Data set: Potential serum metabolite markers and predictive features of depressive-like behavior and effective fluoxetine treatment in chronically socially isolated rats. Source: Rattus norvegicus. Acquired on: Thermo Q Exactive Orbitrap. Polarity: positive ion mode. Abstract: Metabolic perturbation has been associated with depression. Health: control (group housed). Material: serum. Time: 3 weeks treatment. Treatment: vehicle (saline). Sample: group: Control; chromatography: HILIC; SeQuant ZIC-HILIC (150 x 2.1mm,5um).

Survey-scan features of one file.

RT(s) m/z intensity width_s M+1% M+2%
349 151.096 6.3e4 97 - -
349 162.091 5.8e4 20 - -
349 129.104 5.0e4 27 - -
349 81.047 4.6e4 50 - -
349 85.026 4.6e4 17 - -
349 139.111 4.5e4 43 - -
349 115.054 3.2e4 24 - -
349 91.054 2.8e4 23 - -
349 210.148 2.3e4 20 - -
349 344.227 2.0e4 44 - -
353 127.050 2.9e5 17 - -
353 67.042 2.7e5 60 - -
353 422.325 1.6e5 13 - -
353 83.081 4.5e4 17 - -
356 398.325 7.9e5 17 28 -
356 514.282 4.3e5 17 22 -
356 83.041 6.7e4 27 - -
356 384.310 4.4e4 20 - -
356 133.075 3.6e4 24 - -
356 196.133 2.8e4 34 - -
356 132.080 2.4e4 23 - -
359 370.294 1.2e6 17 21 -
359 181.079 1.0e6 13 7 -
359 505.192 8.9e5 13 - -
359 63.274 7.1e5 13 - -
359 531.309 7.1e5 13 32 -
359 386.325 3.8e5 13 - -
359 132.068 3.7e5 13 - -
359 122.096 3.3e5 27 - -
359 235.089 3.3e5 20 - -
359 396.310 3.2e5 13 28 -
359 164.052 2.9e5 13 - -
359 171.091 2.5e5 13 - -
359 165.047 2.2e5 13 - -
359 394.294 1.9e5 20 - -
359 180.070 1.6e5 13 - -
359 130.065 1.4e5 13 - -
359 455.266 1.1e5 13 - -
359 144.081 9.9e4 23 - -
359 82.053 5.7e4 110 - -
359 130.061 5.6e4 97 - -
359 103.053 4.5e4 17 - -
359 147.983 4.4e4 130 - -
363 102.066 1.6e6 40 - -
363 219.097 1.2e6 13 9 -
363 190.049 9.0e5 20 12 -
363 492.185 8.0e5 13 - -
363 83.058 7.4e5 33 - -
363 271.091 6.7e5 13 - -
363 90.055 6.3e5 150 - -
363 303.070 6.0e5 23 12 -
363 102.128 5.0e5 27 - -
363 130.050 2.1e5 17 - -
363 184.060 1.4e5 17 - -
363 185.070 1.2e5 13 - -
363 154.122 9.4e4 17 - -
363 82.042 6.9e4 71 - -
363 106.064 5.7e4 13 - -
363 807.428 5.0e4 13 - -
363 75.100 4.3e4 37 - -
363 300.168 4.1e4 30 - -
363 226.012 3.2e4 33 - -
363 108.081 2.6e4 30 - -
366 301.171 1.2e6 40 6 -
366 368.278 6.3e5 13 - -
366 276.143 6.0e5 23 12 -
366 174.112 4.6e5 20 9 -
366 219.174 4.5e5 13 - -
366 128.107 3.8e5 23 - -
366 427.116 3.6e5 17 23 -
366 118.122 3.5e5 17 - -
366 258.133 1.4e5 27 - -
366 325.052 1.1e5 30 - -
366 230.138 1.1e5 27 - -
366 146.117 9.9e4 20 - -
366 73.537 6.4e4 23 - -
366 85.028 5.1e4 33 - -
366 100.112 4.3e4 103 - -
366 107.060 3.7e4 123 - -
366 167.089 3.5e4 33 - -
369 316.136 3.6e5 27 15 -
369 127.039 2.7e5 30 - -
369 358.294 1.9e5 13 - -
369 167.118 9.7e4 13 - -
369 120.065 4.2e4 20 - -
369 158.096 4.0e4 74 - -
369 181.129 3.0e4 30 - -
373 118.086 9.4e5 143 - -
373 168.102 5.7e5 17 - -
373 342.263 3.5e5 13 - -
373 127.012 3.3e5 13 - -
373 288.252 1.7e5 17 - -
373 542.141 8.9e4 33 - -
373 323.153 8.6e4 47 - -
373 365.191 8.3e4 13 - -
373 367.339 7.7e4 20 - -
373 371.370 6.6e4 53 - -
373 242.211 6.2e4 20 - -
373 228.195 5.3e4 30 - -
373 171.138 5.2e4 33 - -
